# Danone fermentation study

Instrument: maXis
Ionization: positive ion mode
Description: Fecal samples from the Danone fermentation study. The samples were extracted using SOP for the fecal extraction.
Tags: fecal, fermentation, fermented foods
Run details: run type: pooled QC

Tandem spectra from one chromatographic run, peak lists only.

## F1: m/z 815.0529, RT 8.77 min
98.942 [74] / 101.095 [66] / 108.085 [70] / 115.079 [110] / 158.965 [90] / 175.130 [114] / 184.886 [112] / 216.917 [78] / 226.952 [302] / 227.950 [68] / 243.947 [66] / 244.171 [116] / 301.205 [68] / 337.102 [110] / 347.792 [80] / 380.245 [74] / 430.908 [70] / 474.318 [74] / 611.404 [64] / 621.411 [60] / 700.857 [66] / 704.401 [66] / 713.244 [62] / 714.196 [62] / 752.607 [60] / 783.635 [68] / 791.439 [60] / 809.281 [68] / 812.068 [84] / 812.563 [142] / 813.090 [434] / 813.546 [162] / 815.053 [1000]

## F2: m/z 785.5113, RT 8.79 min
128.952 [86] / 173.127 [161] / 218.919 [176] / 226.949 [330] / 233.160 [95] / 243.958 [95] / 252.871 [113] / 262.189 [101] / 320.856 [140] / 337.102 [80] / 362.917 [89] / 365.148 [107] / 371.238 [77] / 378.825 [83] / 412.854 [83] / 416.206 [107] / 577.366 [77] / 613.126 [77] / 647.828 [83] / 650.778 [86] / 651.913 [92] / 752.219 [86] / 756.995 [348] / 762.514 [152] / 763.505 [95] / 763.833 [89] / 764.176 [83] / 765.174 [92] / 765.485 [86] / 767.513 [92] / 782.031 [83] / 782.539 [92] / 783.047 [110] / 783.536 [351] / 783.876 [211] / 785.516 [1000]

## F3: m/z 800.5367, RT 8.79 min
89.060 [88] / 99.085 [88] / 120.991 [79] / 138.123 [123] / 184.885 [164] / 204.134 [91] / 205.058 [158] / 226.949 [548] / 233.153 [88] / 242.843 [82] / 244.157 [103] / 252.874 [279] / 273.171 [91] / 284.808 [88] / 302.208 [79] / 314.195 [94] / 320.748 [132] / 320.862 [179] / 332.359 [85] / 337.840 [103] / 362.932 [109] / 388.856 [323] / 430.908 [267] / 498.894 [182] / 524.825 [167] / 719.003 [82] / 723.766 [82] / 744.786 [103] / 745.159 [106] / 777.542 [135] / 796.506 [82] / 797.537 [114] / 797.741 [82] / 797.944 [94] / 798.552 [132] / 800.535 [1000]

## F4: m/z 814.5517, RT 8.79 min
150.133 [77] / 184.889 [79] / 200.950 [135] / 211.126 [60] / 226.950 [334] / 233.177 [62] / 297.202 [62] / 313.199 [66] / 331.217 [60] / 337.105 [363] / 360.213 [91] / 412.873 [60] / 418.790 [71] / 421.972 [95] / 454.064 [68] / 477.887 [62] / 496.317 [81] / 505.309 [93] / 508.707 [83] / 539.355 [62] / 603.008 [83] / 612.920 [64] / 679.423 [83] / 705.005 [77] / 728.489 [64] / 728.968 [73] / 763.852 [73] / 775.504 [71] / 808.065 [68] / 812.225 [68] / 812.584 [81] / 814.549 [1000]

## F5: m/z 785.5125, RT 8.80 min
87.045 [79] / 101.099 [36] / 158.964 [26] / 204.136 [26] / 226.952 [136] / 310.121 [26] / 321.864 [35] / 342.888 [23] / 359.194 [23] / 414.784 [27] / 424.135 [27] / 446.859 [30] / 478.846 [30] / 480.924 [22] / 509.319 [26] / 574.044 [26] / 618.741 [24] / 698.885 [24] / 705.470 [28] / 756.478 [26] / 756.596 [28] / 756.988 [42] / 761.002 [23] / 762.514 [50] / 763.016 [41] / 763.496 [35] / 763.857 [38] / 764.205 [26] / 764.868 [43] / 782.860 [29] / 782.921 [25] / 783.030 [79] / 783.197 [23] / 783.544 [167] / 783.988 [34] / 785.512 [1000]

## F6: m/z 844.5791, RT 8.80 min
158.961 [58] / 175.143 [90] / 175.953 [65] / 184.886 [88] / 226.952 [258] / 283.253 [54] / 292.970 [56] / 302.216 [65] / 336.924 [54] / 362.925 [101] / 365.137 [216] / 384.014 [62] / 422.806 [58] / 438.947 [62] / 482.764 [69] / 540.888 [54] / 720.272 [63] / 756.993 [75] / 805.042 [56] / 814.731 [86] / 815.044 [78] / 815.561 [99] / 816.065 [121] / 816.119 [73] / 821.539 [62] / 822.231 [63] / 840.901 [153] / 841.176 [63] / 841.235 [175] / 841.590 [188] / 842.096 [88] / 842.144 [75] / 842.251 [172] / 842.586 [104] / 842.794 [67] / 844.582 [1000]

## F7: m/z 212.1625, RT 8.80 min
84.078 [54] / 130.087 [1000] / 131.088 [115] / 154.166 [54] / 164.931 [100] / 212.164 [659]

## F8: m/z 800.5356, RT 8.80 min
90.975 [84] / 158.964 [221] / 184.890 [196] / 185.074 [72] / 186.128 [77] / 195.048 [92] / 226.954 [665] / 243.944 [104] / 252.854 [134] / 276.948 [79] / 288.192 [74] / 316.282 [82] / 320.864 [218] / 323.047 [70] / 338.109 [79] / 365.134 [154] / 388.924 [82] / 456.852 [127] / 533.030 [67] / 593.725 [72] / 745.533 [67] / 756.864 [79] / 763.477 [67] / 764.063 [74] / 764.476 [67] / 771.859 [87] / 776.522 [92] / 778.532 [79] / 792.312 [70] / 792.989 [82] / 795.570 [72] / 796.527 [74] / 797.043 [77] / 797.528 [94] / 798.565 [79] / 800.539 [1000]

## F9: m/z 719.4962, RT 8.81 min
87.048 [103] / 90.978 [129] / 158.961 [96] / 175.136 [84] / 182.895 [74] / 184.891 [225] / 206.139 [106] / 216.917 [100] / 226.951 [222] / 242.844 [96] / 252.877 [219] / 283.265 [80] / 310.836 [145] / 320.702 [90] / 320.862 [164] / 320.971 [135] / 324.992 [84] / 365.747 [96] / 381.307 [77] / 406.296 [106] / 438.773 [106] / 444.815 [90] / 447.923 [103] / 470.741 [77] / 501.784 [100] / 514.787 [148] / 553.852 [84] / 582.785 [119] / 697.494 [80] / 702.927 [96] / 715.531 [90] / 715.793 [116] / 716.962 [90] / 717.138 [106] / 717.542 [96] / 719.498 [1000]

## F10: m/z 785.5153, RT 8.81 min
87.046 [39] / 90.975 [21] / 198.125 [16] / 200.137 [16] / 203.135 [15] / 226.950 [51] / 337.104 [26] / 365.135 [22] / 447.894 [15] / 488.777 [20] / 580.960 [22] / 705.435 [18] / 706.125 [16] / 712.961 [17] / 721.230 [15] / 733.498 [16] / 734.004 [29] / 744.422 [17] / 745.199 [15] / 748.533 [20] / 756.487 [33] / 762.506 [29] / 763.013 [65] / 763.518 [63] / 763.862 [29] / 764.217 [18] / 768.349 [17] / 771.030 [17] / 782.541 [16] / 782.862 [20] / 783.050 [58] / 783.192 [31] / 783.540 [104] / 783.831 [24] / 783.862 [18] / 785.517 [1000]

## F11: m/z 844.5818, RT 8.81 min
158.970 [85] / 161.016 [44] / 184.888 [125] / 200.955 [68] / 215.143 [46] / 226.950 [165] / 242.856 [39] / 252.876 [49] / 300.983 [38] / 301.207 [60] / 365.129 [97] / 366.139 [50] / 484.775 [38] / 608.666 [41] / 694.367 [40] / 711.100 [57] / 778.019 [44] / 807.246 [70] / 808.016 [44] / 809.528 [44] / 815.063 [49] / 815.584 [36] / 816.567 [107] / 820.554 [40] / 822.251 [43] / 822.576 [54] / 823.242 [46] / 825.554 [44] / 840.900 [115] / 841.228 [40] / 841.586 [97] / 841.911 [206] / 842.108 [52] / 842.272 [57] / 842.600 [96] / 844.588 [1000]

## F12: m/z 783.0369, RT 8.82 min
87.045 [383] / 90.977 [306] / 184.891 [383] / 203.132 [192] / 226.947 [301] / 229.143 [254] / 241.103 [171] / 243.943 [249] / 320.876 [197] / 341.195 [192] / 346.797 [223] / 395.199 [181] / 400.267 [176] / 433.102 [176] / 472.346 [187] / 528.785 [197] / 620.180 [212] / 627.460 [192] / 634.404 [176] / 643.451 [171] / 665.375 [197] / 710.496 [337] / 722.777 [181] / 733.512 [295] / 734.496 [233] / 734.601 [176] / 758.594 [176] / 762.511 [1000] / 763.010 [596] / 763.517 [290] / 763.854 [244] / 772.052 [176] / 779.512 [523] / 780.512 [233] / 781.514 [373] / 783.042 [793]

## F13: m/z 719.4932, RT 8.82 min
81.030 [37] / 90.974 [108] / 122.069 [42] / 135.001 [47] / 158.974 [58] / 171.990 [42] / 184.887 [141] / 200.124 [55] / 206.142 [40] / 226.951 [193] / 229.135 [50] / 244.838 [37] / 252.874 [78] / 285.823 [58] / 293.106 [63] / 307.701 [49] / 313.199 [44] / 320.866 [61] / 377.805 [44] / 397.402 [47] / 424.823 [39] / 446.708 [52] / 446.822 [40] / 514.796 [53] / 552.090 [49] / 554.376 [71] / 583.883 [45] / 679.982 [39] / 696.929 [39] / 697.211 [44] / 698.962 [53] / 712.324 [40] / 714.047 [42] / 717.476 [49] / 717.530 [39] / 719.495 [1000]

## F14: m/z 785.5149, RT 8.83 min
81.032 [8] / 87.044 [34] / 158.964 [13] / 184.889 [15] / 200.955 [14] / 218.917 [9] / 226.950 [24] / 261.167 [7] / 287.192 [14] / 350.811 [7] / 364.214 [9] / 422.271 [7] / 446.821 [13] / 451.783 [8] / 473.258 [9] / 509.337 [8] / 582.778 [8] / 654.926 [9] / 655.542 [8] / 733.471 [10] / 749.918 [8] / 756.487 [15] / 762.361 [8] / 762.515 [42] / 763.019 [38] / 763.467 [15] / 763.505 [22] / 763.841 [21] / 764.035 [10] / 764.842 [16] / 764.886 [8] / 765.510 [9] / 777.992 [9] / 783.037 [117] / 783.540 [103] / 785.517 [1000]

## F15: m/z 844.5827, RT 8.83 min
87.044 [51] / 158.966 [48] / 184.888 [37] / 200.948 [30] / 226.951 [37] / 233.174 [23] / 268.810 [16] / 291.225 [20] / 332.825 [21] / 362.245 [20] / 362.945 [27] / 366.005 [25] / 378.827 [19] / 379.815 [24] / 386.852 [19] / 387.281 [16] / 400.818 [17] / 404.923 [21] / 447.301 [25] / 749.124 [16] / 756.511 [34] / 808.050 [24] / 815.027 [30] / 816.077 [33] / 821.052 [29] / 821.887 [16] / 822.224 [18] / 822.903 [28] / 825.708 [21] / 836.759 [20] / 840.896 [43] / 841.219 [41] / 841.565 [53] / 842.111 [69] / 842.594 [58] / 844.581 [1000]

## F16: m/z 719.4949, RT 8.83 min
81.031 [31] / 157.121 [34] / 206.140 [51] / 226.957 [45] / 227.949 [30] / 284.779 [35] / 284.820 [29] / 288.941 [29] / 293.203 [31] / 324.806 [30] / 330.771 [36] / 331.225 [29] / 352.806 [59] / 362.922 [29] / 380.819 [32] / 389.245 [52] / 412.851 [48] / 455.801 [30] / 480.753 [63] / 514.783 [30] / 514.821 [47] / 519.026 [38] / 537.111 [29] / 552.959 [27] / 583.664 [33] / 583.711 [30] / 615.687 [30] / 651.766 [40] / 691.421 [29] / 698.980 [34] / 699.478 [31] / 711.221 [30] / 717.024 [36] / 717.507 [55] / 719.496 [1000]

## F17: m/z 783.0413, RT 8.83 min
87.044 [702] / 158.959 [132] / 216.922 [170] / 226.951 [407] / 229.143 [136] / 241.102 [158] / 287.690 [132] / 316.184 [193] / 320.870 [155] / 321.225 [128] / 342.203 [170] / 342.773 [128] / 411.259 [140] / 573.350 [151] / 605.129 [166] / 646.204 [151] / 720.970 [143] / 733.502 [445] / 733.979 [298] / 734.485 [321] / 753.482 [136] / 762.508 [1000] / 763.004 [536] / 763.516 [702] / 764.522 [241] / 773.347 [211] / 778.881 [147] / 779.160 [166] / 779.533 [336] / 780.966 [174] / 781.074 [193] / 783.036 [646]

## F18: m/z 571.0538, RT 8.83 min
81.029 [68] / 82.034 [63] / 89.060 [114] / 158.968 [61] / 162.999 [61] / 179.127 [65] / 184.886 [133] / 186.125 [89] / 186.914 [61] / 200.953 [100] / 212.964 [56] / 226.951 [107] / 235.008 [77] / 270.981 [65] / 272.966 [63] / 330.254 [56] / 336.930 [138] / 337.096 [77] / 338.103 [58] / 346.791 [103] / 369.107 [89] / 431.921 [75] / 526.966 [82] / 527.357 [58] / 530.236 [63] / 545.359 [75] / 567.591 [84] / 568.324 [68] / 569.318 [63] / 569.373 [65] / 571.055 [1000]

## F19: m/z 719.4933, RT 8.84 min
87.047 [19] / 99.080 [16] / 101.090 [19] / 147.002 [18] / 157.122 [39] / 158.965 [27] / 184.866 [19] / 184.886 [60] / 185.887 [29] / 200.957 [18] / 208.884 [18] / 216.926 [19] / 226.952 [59] / 233.167 [23] / 235.148 [20] / 321.868 [18] / 354.976 [18] / 381.299 [19] / 422.894 [16] / 447.820 [20] / 447.918 [24] / 505.354 [17] / 539.345 [18] / 582.780 [26] / 584.764 [16] / 605.424 [17] / 608.897 [16] / 612.431 [17] / 659.646 [17] / 684.492 [20] / 693.956 [19] / 716.034 [16] / 717.017 [34] / 717.514 [56] / 717.553 [39] / 719.492 [1000]

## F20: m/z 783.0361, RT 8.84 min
81.029 [108] / 87.045 [454] / 203.124 [161] / 216.922 [194] / 241.103 [263] / 252.881 [108] / 261.168 [114] / 306.147 [116] / 313.199 [172] / 314.177 [108] / 345.229 [116] / 371.240 [100] / 376.984 [105] / 429.283 [183] / 430.322 [130] / 473.279 [105] / 531.313 [136] / 705.467 [105] / 733.488 [102] / 733.990 [244] / 734.504 [197] / 740.009 [100] / 762.518 [1000] / 763.013 [726] / 763.508 [258] / 764.174 [139] / 764.540 [111] / 779.513 [307] / 780.536 [125] / 783.034 [992]

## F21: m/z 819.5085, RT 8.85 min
81.029 [45] / 90.975 [60] / 128.951 [78] / 157.127 [81] / 226.951 [330] / 239.163 [47] / 252.876 [63] / 255.078 [47] / 267.190 [50] / 302.205 [47] / 306.939 [45] / 337.116 [72] / 362.936 [77] / 380.238 [45] / 447.729 [57] / 453.333 [50] / 539.364 [63] / 547.067 [47] / 670.961 [47] / 763.003 [83] / 763.545 [48] / 785.516 [1000] / 786.018 [554] / 786.523 [385] / 787.021 [89] / 787.504 [66] / 792.542 [56] / 798.200 [50] / 808.667 [50] / 815.470 [57] / 815.562 [673] / 815.691 [60] / 816.066 [632] / 816.556 [629] / 817.072 [262] / 817.543 [59]

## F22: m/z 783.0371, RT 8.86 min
81.030 [137] / 87.045 [563] / 90.977 [80] / 145.084 [74] / 184.892 [233] / 189.166 [68] / 200.121 [90] / 203.129 [99] / 226.948 [245] / 252.880 [82] / 255.154 [99] / 287.176 [102] / 316.206 [108] / 399.231 [82] / 400.241 [71] / 449.906 [71] / 719.511 [79] / 724.764 [74] / 733.494 [269] / 735.005 [79] / 740.522 [91] / 762.511 [477] / 762.681 [64] / 763.016 [700] / 763.521 [176] / 763.836 [135] / 764.517 [82] / 779.515 [165] / 780.566 [132] / 781.077 [79] / 783.036 [1000]

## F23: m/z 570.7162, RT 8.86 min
115.965 [30] / 133.082 [28] / 135.009 [33] / 161.019 [45] / 162.997 [52] / 201.925 [28] / 213.108 [28] / 215.140 [36] / 229.021 [30] / 235.159 [36] / 240.131 [37] / 273.196 [39] / 294.953 [36] / 311.308 [45] / 336.923 [39] / 337.092 [31] / 338.945 [28] / 346.795 [65] / 405.849 [31] / 445.313 [37] / 504.768 [29] / 507.613 [33] / 516.993 [36] / 517.388 [34] / 527.378 [28] / 566.113 [36] / 567.289 [37] / 568.023 [30] / 569.213 [39] / 570.719 [1000]

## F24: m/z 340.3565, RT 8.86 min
97.065 [128] / 149.126 [55] / 162.903 [83] / 163.075 [124] / 170.161 [76] / 172.168 [69] / 181.074 [100] / 186.182 [62] / 198.187 [97] / 214.220 [97] / 216.919 [97] / 271.252 [124] / 282.289 [76] / 295.186 [76] / 299.149 [100] / 337.099 [62] / 338.092 [252] / 338.347 [200] / 340.358 [1000]

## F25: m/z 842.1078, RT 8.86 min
158.965 [324] / 184.889 [128] / 200.951 [160] / 215.142 [220] / 216.925 [208] / 226.952 [1000] / 233.163 [180] / 252.868 [180] / 271.183 [132] / 295.859 [136] / 306.285 [144] / 337.106 [164] / 362.925 [148] / 365.137 [200] / 387.239 [136] / 430.905 [140] / 566.842 [168] / 612.095 [124] / 634.878 [208] / 644.692 [136] / 661.479 [228] / 712.322 [144] / 756.490 [272] / 793.210 [164] / 811.177 [140] / 822.237 [168] / 836.557 [180] / 838.746 [128] / 839.571 [232] / 839.958 [156] / 840.539 [124] / 842.107 [644]

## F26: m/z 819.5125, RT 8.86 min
90.976 [108] / 117.089 [84] / 140.068 [62] / 171.121 [86] / 184.888 [66] / 226.950 [428] / 233.173 [116] / 242.926 [64] / 242.955 [60] / 267.177 [76] / 306.208 [82] / 362.927 [84] / 447.910 [64] / 573.753 [58] / 583.400 [58] / 622.928 [60] / 682.816 [70] / 685.406 [76] / 718.534 [90] / 737.501 [70] / 749.312 [64] / 750.691 [68] / 762.509 [146] / 785.518 [1000] / 786.016 [636] / 786.531 [394] / 787.021 [150] / 787.534 [84] / 814.957 [68] / 815.032 [120] / 815.564 [616] / 815.926 [114] / 816.064 [638] / 816.570 [436] / 817.060 [82] / 817.567 [154]

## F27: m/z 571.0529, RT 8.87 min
140.082 [20] / 166.819 [27] / 175.129 [24] / 186.126 [59] / 200.946 [28] / 215.141 [37] / 228.823 [29] / 233.173 [32] / 256.169 [20] / 267.186 [22] / 273.184 [23] / 337.099 [40] / 337.935 [19] / 346.791 [26] / 368.946 [22] / 502.979 [22] / 503.442 [23] / 527.505 [20] / 532.249 [19] / 533.119 [31] / 547.805 [20] / 569.060 [31] / 569.321 [21] / 571.056 [1000]

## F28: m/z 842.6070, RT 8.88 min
200.957 [462] / 213.117 [154] / 216.934 [158] / 226.953 [1000] / 233.175 [167] / 291.217 [176] / 294.938 [267] / 331.208 [154] / 336.931 [181] / 362.925 [534] / 365.138 [235] / 389.253 [231] / 430.916 [271] / 460.859 [154] / 532.410 [186] / 619.405 [217] / 688.614 [172] / 702.869 [190] / 756.499 [281] / 757.515 [312] / 768.549 [181] / 800.567 [172] / 807.151 [158] / 811.216 [176] / 811.426 [195] / 820.558 [199] / 840.897 [407] / 842.607 [846]

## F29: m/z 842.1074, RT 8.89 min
117.091 [124] / 184.886 [121] / 200.954 [170] / 215.144 [155] / 226.951 [1000] / 284.976 [121] / 331.209 [139] / 362.915 [146] / 363.920 [170] / 388.248 [118] / 406.876 [118] / 430.914 [212] / 460.865 [115] / 503.321 [118] / 562.372 [115] / 566.874 [173] / 708.960 [127] / 777.536 [151] / 800.778 [124] / 804.022 [115] / 815.568 [136] / 822.570 [161] / 833.583 [121] / 839.572 [230] / 839.931 [291] / 842.107 [691]

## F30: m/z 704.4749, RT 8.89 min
99.081 [70] / 158.966 [47] / 184.889 [87] / 190.920 [47] / 200.945 [61] / 206.138 [51] / 216.927 [46] / 226.951 [468] / 230.985 [64] / 237.146 [46] / 252.879 [49] / 272.703 [46] / 294.940 [52] / 352.805 [80] / 365.138 [64] / 384.952 [43] / 404.899 [47] / 425.327 [44] / 429.290 [52] / 430.770 [54] / 430.856 [49] / 430.911 [223] / 498.904 [67] / 545.388 [59] / 635.837 [46] / 664.074 [46] / 681.967 [103] / 682.475 [49] / 683.372 [85] / 701.527 [51] / 701.795 [44] / 701.920 [108] / 702.002 [133] / 702.504 [61] / 704.472 [1000]

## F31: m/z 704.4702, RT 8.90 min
90.978 [38] / 99.077 [58] / 158.965 [40] / 184.893 [38] / 197.117 [36] / 201.109 [24] / 217.148 [20] / 226.951 [304] / 227.952 [30] / 235.161 [45] / 252.879 [50] / 255.150 [24] / 293.197 [33] / 295.177 [28] / 362.932 [75] / 365.145 [29] / 423.101 [21] / 430.910 [74] / 436.306 [26] / 472.803 [21] / 488.336 [25] / 498.904 [40] / 573.861 [23] / 608.781 [27] / 638.463 [31] / 669.459 [31] / 670.935 [26] / 672.419 [20] / 677.879 [23] / 681.473 [27] / 681.906 [23] / 684.928 [20] / 691.477 [24] / 701.998 [43] / 702.498 [95] / 704.473 [1000]

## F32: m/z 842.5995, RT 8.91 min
90.974 [166] / 158.964 [279] / 165.863 [152] / 175.128 [177] / 218.927 [145] / 226.954 [654] / 244.854 [163] / 252.879 [163] / 264.974 [141] / 273.189 [187] / 274.189 [138] / 291.216 [152] / 294.935 [155] / 302.848 [141] / 346.795 [145] / 362.932 [251] / 425.913 [138] / 430.934 [148] / 504.348 [173] / 545.367 [208] / 563.366 [141] / 566.886 [307] / 587.555 [201] / 776.426 [141] / 822.909 [187] / 839.568 [191] / 840.893 [350] / 842.609 [1000]

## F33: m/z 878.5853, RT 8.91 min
80.947 [77] / 90.980 [77] / 137.129 [114] / 147.006 [80] / 158.967 [179] / 161.020 [80] / 200.951 [165] / 216.905 [77] / 226.953 [295] / 352.802 [99] / 364.932 [85] / 394.860 [77] / 404.916 [91] / 406.764 [85] / 429.282 [82] / 442.044 [114] / 453.867 [88] / 769.471 [82] / 808.747 [91] / 819.214 [80] / 822.596 [119] / 823.237 [88] / 828.764 [94] / 844.077 [97] / 844.584 [1000] / 844.989 [116] / 845.081 [932] / 845.500 [102] / 845.593 [474] / 846.092 [276] / 846.565 [102] / 847.556 [80] / 855.602 [85] / 856.581 [105] / 863.005 [80] / 875.607 [102]

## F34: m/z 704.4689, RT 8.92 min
99.079 [31] / 117.081 [23] / 157.124 [52] / 158.965 [94] / 175.141 [26] / 182.888 [23] / 206.144 [41] / 224.132 [21] / 226.951 [156] / 252.881 [26] / 283.158 [23] / 313.171 [24] / 326.875 [21] / 362.930 [63] / 365.137 [54] / 412.743 [24] / 429.776 [21] / 430.914 [149] / 435.014 [22] / 487.336 [24] / 498.907 [40] / 498.938 [26] / 559.368 [22] / 652.932 [21] / 669.938 [29] / 681.414 [23] / 681.946 [54] / 682.477 [25] / 684.417 [21] / 701.994 [41] / 702.401 [24] / 702.494 [92] / 704.475 [1000]

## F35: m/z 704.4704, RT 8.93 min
90.978 [17] / 135.005 [17] / 158.963 [55] / 177.115 [13] / 184.886 [39] / 197.983 [14] / 216.925 [16] / 224.878 [13] / 226.950 [135] / 322.234 [14] / 353.805 [13] / 365.132 [22] / 377.875 [13] / 430.914 [89] / 471.273 [14] / 498.845 [18] / 498.903 [30] / 513.414 [13] / 532.984 [12] / 612.966 [15] / 652.445 [13] / 660.926 [13] / 669.426 [25] / 681.456 [16] / 687.110 [13] / 688.733 [13] / 698.583 [13] / 699.482 [13] / 701.041 [14] / 701.322 [13] / 701.504 [13] / 701.998 [57] / 702.489 [68] / 702.929 [24] / 704.468 [1000]

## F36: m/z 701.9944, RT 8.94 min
87.044 [116] / 90.979 [141] / 99.085 [109] / 158.966 [406] / 184.888 [167] / 226.951 [1000] / 235.157 [112] / 243.071 [109] / 243.851 [116] / 248.163 [134] / 284.812 [112] / 294.867 [134] / 308.824 [127] / 337.120 [105] / 362.930 [366] / 371.245 [337] / 398.064 [109] / 421.276 [120] / 429.289 [138] / 430.920 [380] / 498.901 [352] / 543.721 [127] / 566.884 [246] / 586.817 [127] / 590.669 [116] / 640.652 [138] / 669.932 [185] / 675.459 [127] / 681.462 [156] / 682.463 [228] / 691.454 [116] / 698.454 [909] / 698.530 [112] / 698.960 [775] / 699.479 [707] / 699.988 [616]

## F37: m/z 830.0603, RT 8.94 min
87.047 [165] / 90.974 [146] / 99.079 [340] / 158.965 [408] / 184.889 [354] / 185.891 [136] / 200.946 [209] / 226.953 [801] / 244.162 [170] / 262.178 [141] / 264.174 [175] / 284.817 [194] / 285.814 [141] / 331.219 [151] / 352.805 [277] / 352.901 [194] / 362.922 [296] / 389.262 [141] / 424.772 [146] / 430.917 [281] / 498.917 [214] / 500.561 [165] / 556.758 [194] / 562.398 [155] / 584.889 [189] / 631.415 [160] / 692.825 [141] / 707.947 [160] / 767.017 [146] / 777.548 [146] / 786.933 [146] / 795.298 [175] / 828.228 [160] / 828.500 [204] / 828.546 [835] / 830.064 [1000]

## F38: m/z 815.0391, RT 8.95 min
87.046 [147] / 111.118 [46] / 158.960 [70] / 184.889 [67] / 200.870 [44] / 224.870 [37] / 226.951 [80] / 229.138 [41] / 243.945 [42] / 255.889 [47] / 272.179 [43] / 284.818 [53] / 320.876 [38] / 346.784 [39] / 360.209 [41] / 420.785 [66] / 429.281 [57] / 455.315 [43] / 540.881 [44] / 541.837 [42] / 587.553 [44] / 623.430 [38] / 625.407 [42] / 675.769 [42] / 763.009 [52] / 764.855 [41] / 785.529 [51] / 786.014 [77] / 791.513 [99] / 792.043 [67] / 792.547 [52] / 812.046 [95] / 812.237 [42] / 812.309 [48] / 812.572 [114] / 815.033 [1000]

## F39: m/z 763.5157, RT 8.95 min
87.051 [89] / 107.971 [104] / 117.090 [170] / 184.896 [119] / 200.946 [170] / 203.129 [128] / 216.919 [167] / 226.954 [435] / 252.880 [182] / 264.973 [113] / 284.813 [176] / 325.242 [185] / 352.800 [131] / 353.928 [152] / 356.195 [134] / 362.927 [95] / 391.402 [146] / 420.886 [173] / 488.870 [122] / 498.892 [98] / 549.638 [104] / 557.778 [110] / 587.561 [143] / 625.754 [110] / 658.046 [95] / 672.723 [110] / 689.474 [101] / 692.933 [149] / 727.984 [131] / 740.914 [167] / 762.007 [95] / 763.508 [1000]

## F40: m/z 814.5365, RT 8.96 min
87.044 [53] / 96.049 [13] / 175.070 [20] / 183.064 [14] / 185.892 [15] / 200.948 [15] / 226.953 [33] / 252.879 [21] / 284.812 [14] / 298.208 [13] / 311.209 [13] / 341.169 [15] / 343.211 [15] / 352.797 [28] / 406.845 [16] / 440.779 [15] / 487.326 [14] / 499.922 [13] / 587.554 [16] / 763.019 [18] / 769.553 [13] / 770.029 [16] / 785.514 [32] / 786.021 [17] / 786.514 [13] / 786.947 [16] / 791.543 [63] / 792.036 [43] / 792.547 [32] / 793.078 [15] / 810.552 [13] / 812.053 [71] / 812.160 [15] / 812.464 [23] / 812.560 [99] / 814.537 [1000]
